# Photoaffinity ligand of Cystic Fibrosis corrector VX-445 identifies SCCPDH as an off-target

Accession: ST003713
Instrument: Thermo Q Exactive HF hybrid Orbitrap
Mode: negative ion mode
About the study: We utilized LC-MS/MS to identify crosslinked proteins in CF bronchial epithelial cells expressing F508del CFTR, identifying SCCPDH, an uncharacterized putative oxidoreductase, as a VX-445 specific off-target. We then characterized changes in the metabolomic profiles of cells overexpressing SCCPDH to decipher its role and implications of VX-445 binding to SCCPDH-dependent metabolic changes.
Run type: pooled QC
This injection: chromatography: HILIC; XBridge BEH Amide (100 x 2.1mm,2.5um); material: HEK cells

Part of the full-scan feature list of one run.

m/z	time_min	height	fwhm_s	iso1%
234.761	0.02	2.1e5	1	-
230.766	0.02	1.7e5	1	-
236.759	0.02	8.9e4	1	-
224.909	0.02	8.4e4	2	-
223.798	0.02	8.1e4	1	-
159.886	0.02	7.1e4	2	-
225.796	0.02	4.5e4	1	-
161.884	0.02	4.3e4	1	-
108.935	0.02	3.5e4	1	-
98.907	0.02	1.6e5	2	-
147.938	0.02	4.4e4	4	-
100.903	0.02	3.3e4	3	-
476.776	0.02	4.6e4	6	-
353.849	0.03	1.0e5	3	-
481.792	0.03	3.9e4	3	-
334.863	0.03	1.7e5	4	-
338.859	0.04	1.3e5	5	-
98.907	0.04	1.0e5	1	-
307.856	0.04	6.7e4	3	-
182.896	0.04	6.3e4	6	-
145.941	0.04	5.5e4	5	-
163.928	0.04	4.0e4	4	-
192.932	0.04	3.4e4	4	-
310.859	0.04	3.2e4	4	-
628.721	0.04	6.4e4	4	-
480.794	0.04	5.9e4	3	-
324.835	0.04	2.9e4	4	-
484.790	0.04	6.8e4	4	-
191.932	0.04	8.0e4	5	-
328.827	0.04	7.3e4	4	-
554.719	0.05	1.0e5	4	-
335.862	0.05	9.6e4	3	-
189.931	0.05	9.1e4	5	-
308.864	0.05	8.2e4	4	-
340.853	0.05	4.9e4	4	-
316.801	0.05	3.9e4	4	-
106.040	0.05	1.4e5	1	-
586.692	0.05	5.1e4	6	-
318.798	0.05	2.9e4	3	-
106.040	0.07	1.5e5	1	-
106.040	0.09	1.2e5	0	-
106.040	0.14	1.5e5	1	-
106.041	0.17	1.2e5	1	-
106.040	0.24	1.3e5	1	-
106.040	0.26	1.1e5	1	-
106.040	0.30	1.1e5	2	-
106.040	0.34	1.1e5	1	-
116.928	0.35	1.7e5	6	-
116.928	0.40	1.8e5	3	-
106.040	0.43	2.2e5	1	-
106.040	0.48	2.1e5	1	-
116.928	0.52	2.2e5	7	-
116.928	0.55	2.1e5	2	-
106.040	0.55	1.1e5	1	-
116.928	0.56	2.1e5	1	-
106.040	0.60	1.1e5	1	-
106.040	0.60	1.3e5	1	-
160.841	0.61	1.5e5	56	-
116.928	0.62	2.1e5	5	-
162.838	0.63	1.5e5	56	-
106.041	0.65	2.2e5	1	-
106.041	0.70	1.2e5	1	-
164.835	0.72	5.1e4	55	-
106.041	0.73	1.3e5	1	-
106.040	0.74	1.2e5	1	-
117.928	0.75	3.2e4	67	-
106.041	0.76	1.3e5	1	-
106.041	0.78	1.5e5	1	-
116.928	0.81	2.2e5	11	-
106.041	0.81	1.5e5	1	-
106.040	0.85	1.7e5	1	-
106.041	0.90	2.1e5	1	-
106.040	0.91	8.6e4	1	-
106.041	0.96	1.5e5	1	-
106.040	0.97	9.7e4	1	-
115.920	1.04	3.3e4	51	-
106.041	1.06	1.9e5	1	-
106.040	1.08	1.1e5	1	-
106.041	1.12	1.6e5	1	-
106.041	1.16	1.9e5	1	-
489.278	1.17	9.9e4	5	37
557.109	1.18	3.3e4	3	-
485.069	1.19	1.4e5	4	31
589.063	1.19	6.2e4	3	40
825.110	1.19	4.6e4	4	59
447.092	1.19	3.5e4	4	-
365.024	1.19	3.1e4	21	-
403.066	1.20	8.7e4	4	26
473.283	1.20	7.7e4	5	39
106.040	1.20	2.2e5	1	-
655.160	1.20	1.4e5	4	53
581.141	1.20	1.0e5	4	55
596.228	1.20	1.0e5	4	30
507.121	1.20	8.1e4	4	37
433.103	1.20	7.1e4	4	39
387.097	1.20	5.4e4	4	36
603.114	1.20	4.0e4	3	42
150.008	1.20	3.2e4	4	-
314.078	1.21	2.1e5	4	-
315.075	1.21	1.4e5	4	20
166.040	1.21	1.2e5	4	-
359.084	1.21	6.5e4	4	-
805.198	1.21	5.1e4	4	43
307.195	1.21	3.6e4	3	-
91.022	1.21	2.0e5	4	-
419.051	1.21	1.7e5	7	-
195.999	1.21	1.7e5	2	-
345.032	1.21	1.1e5	5	-
729.180	1.21	1.0e5	4	63
803.199	1.21	6.8e4	4	-
421.049	1.21	4.0e4	7	-
250.145	1.21	3.2e4	4	-
170.027	1.22	8.3e4	5	-
493.069	1.22	7.1e4	5	-
421.227	1.22	6.0e4	4	-
98.949	1.22	5.6e4	4	-
321.210	1.22	3.5e4	5	-
208.098	1.22	2.9e4	4	-
240.058	1.22	1.9e5	5	-
241.056	1.22	1.5e5	5	-
297.243	1.22	7.9e4	4	-
225.025	1.22	7.7e4	10	-
435.082	1.22	7.4e4	4	42
804.200	1.22	6.3e4	3	-
167.019	1.22	5.0e4	4	-
337.206	1.22	4.6e4	4	-
585.099	1.22	4.5e4	4	-
294.182	1.22	4.5e4	6	-
283.264	1.22	3.2e4	5	-
655.069	1.22	2.9e4	4	-
521.083	1.23	1.3e5	4	49
507.030	1.23	9.1e4	10	-
479.214	1.23	8.7e4	6	29
279.164	1.23	6.3e4	4	-
877.217	1.23	5.1e4	4	79
155.143	1.23	4.4e4	4	-
581.282	1.23	3.5e4	5	-
565.287	1.23	3.3e4	6	-
511.022	1.23	3.0e4	9	-
169.833	1.23	9.4e4	9	-
167.836	1.23	8.3e4	10	-
357.014	1.23	6.4e4	7	28
420.051	1.23	5.7e4	7	-
247.044	1.23	4.8e4	4	-
171.831	1.23	4.8e4	10	-
421.030	1.23	4.7e4	6	-
170.833	1.23	3.9e4	2	-
499.022	1.23	3.6e4	14	-
951.236	1.23	3.5e4	4	-
627.288	1.23	3.3e4	6	-
309.174	1.24	1.5e5	4	16
389.077	1.24	8.0e4	4	31
285.065	1.24	7.6e4	4	-
581.048	1.24	6.2e4	5	45
299.259	1.24	6.1e4	4	-
269.212	1.24	5.3e4	4	-
451.022	1.24	4.7e4	14	-
523.061	1.24	4.4e4	5	-
346.996	1.24	3.4e4	19	-
311.223	1.24	3.0e4	4	-
298.046	1.25	1.5e5	4	-
315.058	1.25	1.3e5	4	-
511.080	1.25	6.3e4	4	50
553.251	1.25	6.3e4	6	-
255.196	1.25	4.4e4	4	-
283.191	1.25	4.4e4	4	-
293.049	1.25	4.0e4	3	-
207.139	1.25	4.0e4	4	-
259.816	1.25	3.7e4	5	-
294.983	1.25	3.6e4	6	-
593.282	1.25	3.2e4	4	-
257.819	1.25	9.9e4	6	-
299.043	1.25	9.3e4	4	-
361.063	1.25	6.2e4	5	-
249.149	1.25	5.9e4	4	-
505.050	1.25	5.1e4	7	-
508.031	1.25	3.8e4	8	-
226.007	1.25	3.5e4	3	-
230.987	1.25	3.5e4	12	-
381.231	1.25	3.1e4	3	-
269.005	1.25	2.9e4	5	-
225.007	1.26	2.0e5	9	-
417.211	1.26	1.4e5	4	29
537.256	1.26	1.2e5	6	28
255.822	1.26	1.0e5	6	-
353.200	1.26	7.0e4	4	-
423.188	1.26	5.2e4	7	-
497.026	1.26	5.0e4	10	-
505.266	1.26	4.9e4	6	-
519.245	1.26	3.5e4	9	-
463.219	1.26	2.0e5	5	23
391.161	1.26	9.0e4	10	23
213.149	1.26	7.7e4	4	-
271.228	1.26	7.0e4	5	-
283.080	1.26	5.8e4	5	-
313.239	1.26	4.9e4	6	-
397.226	1.26	4.6e4	5	-
451.219	1.26	4.4e4	5	-
269.176	1.26	4.3e4	3	-
162.998	1.26	4.1e4	8	-
367.020	1.26	3.1e4	19	-
449.024	1.26	3.0e4	19	-
243.196	1.26	3.0e4	3	-
201.802	1.26	2.9e4	5	-
199.805	1.27	1.3e5	7	-
447.224	1.27	1.1e5	5	27
389.182	1.27	9.3e4	6	-
435.223	1.27	6.6e4	6	-
611.293	1.27	6.3e4	6	-
449.043	1.27	5.9e4	7	-
455.014	1.27	5.4e4	23	-
525.255	1.27	4.5e4	5	-
475.218	1.27	4.2e4	8	-
193.086	1.27	4.0e4	4	-
431.193	1.27	3.8e4	9	-
509.026	1.27	3.6e4	12	-
419.229	1.27	3.6e4	6	-
209.154	1.27	3.5e4	4	-
152.035	1.27	3.5e4	2	-
391.056	1.27	3.4e4	4	-
447.187	1.27	3.4e4	11	-
565.250	1.27	3.3e4	6	-
535.240	1.27	3.2e4	8	-
579.302	1.27	3.2e4	5	-
437.203	1.27	3.2e4	9	-
322.995	1.27	3.1e4	28	-
270.171	1.27	3.0e4	3	-
337.185	1.27	3.0e4	3	-
343.213	1.27	2.9e4	5	-
509.224	1.28	8.5e4	6	-
493.229	1.28	7.5e4	11	-
285.207	1.28	6.9e4	5	-
449.203	1.28	6.1e4	7	-
465.198	1.28	5.5e4	6	-
451.182	1.28	5.2e4	6	-
144.923	1.28	4.4e4	47	-
405.177	1.28	4.4e4	9	-
595.298	1.28	4.3e4	7	-
315.136	1.28	4.0e4	4	-
199.134	1.28	3.7e4	5	-
255.160	1.28	3.7e4	4	-
341.160	1.28	3.6e4	4	-
549.256	1.28	3.4e4	7	-
229.181	1.28	3.3e4	3	-
327.218	1.28	3.0e4	4	-
507.244	1.28	2.9e4	9	-
183.011	1.28	2.9e4	4	-
195.810	1.28	2.1e5	7	-
521.260	1.28	8.9e4	6	-
403.197	1.28	8.6e4	10	22
241.144	1.28	8.1e4	4	-
253.144	1.28	7.2e4	4	-
509.260	1.28	5.4e4	6	-
315.181	1.28	4.7e4	4	-
168.030	1.28	4.5e4	2	-
491.214	1.28	4.1e4	8	-
445.208	1.28	3.8e4	6	-
387.166	1.28	3.5e4	9	-
299.186	1.28	3.2e4	6	-
399.026	1.28	3.0e4	20	-
358.994	1.29	7.6e4	19	-
437.061	1.29	7.5e4	4	33
433.208	1.29	4.8e4	7	-
417.177	1.29	4.2e4	7	-
461.203	1.29	4.1e4	9	-
477.198	1.29	3.3e4	3	-
100.933	1.29	1.3e5	46	-
239.092	1.29	7.3e4	6	-
271.192	1.29	4.7e4	4	-
403.161	1.29	4.3e4	7	-
257.176	1.29	4.0e4	6	-
180.989	1.29	4.0e4	21	-
451.039	1.29	3.9e4	18	-
420.196	1.29	3.3e4	4	-
243.160	1.30	1.4e5	4	17
243.124	1.30	6.5e4	13	-
151.039	1.30	5.4e4	4	-
377.145	1.30	5.4e4	6	-
347.013	1.30	3.8e4	10	-
323.170	1.30	3.6e4	8	-
493.265	1.30	3.3e4	5	-
192.066	1.30	3.3e4	2	-
377.182	1.30	2.9e4	6	-
215.165	1.30	7.5e4	4	-
185.118	1.30	4.8e4	5	-
201.149	1.30	3.7e4	5	-
433.030	1.30	3.2e4	12	-
441.252	1.30	2.9e4	2	-
219.030	1.31	1.3e5	4	-
215.092	1.31	1.1e5	5	-
99.045	1.31	1.1e5	9	-
183.004	1.31	9.9e4	4	-
211.097	1.31	9.7e4	7	-
227.129	1.31	7.0e4	5	-
477.234	1.31	6.6e4	8	-
431.228	1.31	5.6e4	7	-
309.153	1.31	4.5e4	5	-
144.045	1.31	4.3e4	4	-
421.172	1.31	3.9e4	7	-
285.134	1.31	3.3e4	9	-
475.022	1.31	3.1e4	22	-
685.329	1.31	3.0e4	7	-
224.027	1.31	1.0e5	10	-
361.151	1.31	1.0e5	6	-
229.144	1.31	9.6e4	6	-
377.004	1.31	8.6e4	8	-
301.005	1.31	7.3e4	7	-
375.166	1.31	7.2e4	11	-
113.060	1.31	6.4e4	7	-
335.135	1.31	6.1e4	4	-
283.110	1.31	6.0e4	4	-
270.208	1.31	5.6e4	4	-
188.986	1.31	4.2e4	4	-
483.009	1.31	4.0e4	16	-
453.019	1.31	3.9e4	20	-
359.171	1.31	3.8e4	9	-
471.009	1.31	3.7e4	21	-
153.091	1.31	3.3e4	7	-
167.107	1.31	3.3e4	6	-
375.202	1.31	3.2e4	10	-
242.038	1.31	3.0e4	3	-
489.000	1.31	2.9e4	8	-
300.026	1.32	2.1e5	4	-
121.029	1.32	2.0e5	4	-
287.044	1.32	1.4e5	4	17
301.022	1.32	1.4e5	4	-
187.006	1.32	1.1e5	4	-
431.032	1.32	8.7e4	10	-
93.009	1.32	8.6e4	5	-
347.135	1.32	7.3e4	5	-
333.119	1.32	5.4e4	6	-
349.150	1.32	4.5e4	7	-
301.166	1.32	3.7e4	5	-
479.016	1.32	3.7e4	19	-
421.012	1.32	3.6e4	69	-
373.150	1.32	3.4e4	7	-
257.005	1.32	3.1e4	13	-
170.833	1.32	3.1e4	5	-
171.102	1.32	2.2e5	6	11
423.009	1.32	8.2e4	10	-
375.025	1.32	6.4e4	11	-
97.066	1.32	6.3e4	10	-
135.044	1.32	4.9e4	4	-
329.161	1.32	4.7e4	12	-
287.150	1.32	3.7e4	7	-
152.001	1.32	3.6e4	3	-
183.102	1.32	3.3e4	6	-
111.044	1.32	3.3e4	11	-
490.997	1.32	2.9e4	11	-
268.986	1.32	2.9e4	8	-
215.129	1.33	1.2e5	4	-
87.009	1.33	7.3e4	12	-
317.037	1.33	7.0e4	3	-
363.043	1.33	6.9e4	4	-
187.133	1.33	6.5e4	5	-
319.140	1.33	4.3e4	7	-
406.997	1.33	3.5e4	19	-
515.015	1.33	3.5e4	20	-
269.140	1.33	3.4e4	12	-
477.018	1.33	3.1e4	12	-
255.124	1.33	3.0e4	11	-
437.006	1.33	2.9e4	15	-
357.192	1.33	2.9e4	6	-
345.032	1.34	1.3e5	4	29
379.002	1.34	4.6e4	19	-
380.033	1.34	3.8e4	4	-
429.018	1.34	3.3e4	21	-
295.137	1.34	3.0e4	4	-
139.076	1.34	3.0e4	8	-
199.097	1.34	1.3e5	5	-
172.991	1.34	9.7e4	4	-
353.014	1.34	7.9e4	4	-
130.992	1.34	6.0e4	23	-
155.107	1.34	5.3e4	4	-
127.039	1.34	5.1e4	8	-
379.160	1.34	4.5e4	9	-
157.086	1.34	4.3e4	14	-
379.197	1.34	3.8e4	5	-
440.999	1.34	3.7e4	21	-
321.119	1.34	3.2e4	5	-
507.009	1.34	3.1e4	11	-
214.993	1.34	3.0e4	11	-
333.156	1.35	1.2e5	5	-
213.015	1.35	8.9e4	4	-
155.071	1.35	7.5e4	8	-
505.012	1.35	6.1e4	10	-
315.145	1.35	5.7e4	7	-
305.124	1.35	5.6e4	6	-
213.113	1.35	4.9e4	6	-
257.139	1.35	4.9e4	9	-
420.196	1.35	3.6e4	4	-
335.014	1.35	3.5e4	17	-
142.992	1.35	3.2e4	17	-
245.139	1.35	3.1e4	7	-
449.239	1.35	3.0e4	8	-
307.158	1.35	3.0e4	3	-
396.993	1.35	2.9e4	2	-
241.108	1.35	1.2e5	6	-
227.092	1.35	8.0e4	6	-
465.234	1.35	5.4e4	8	-
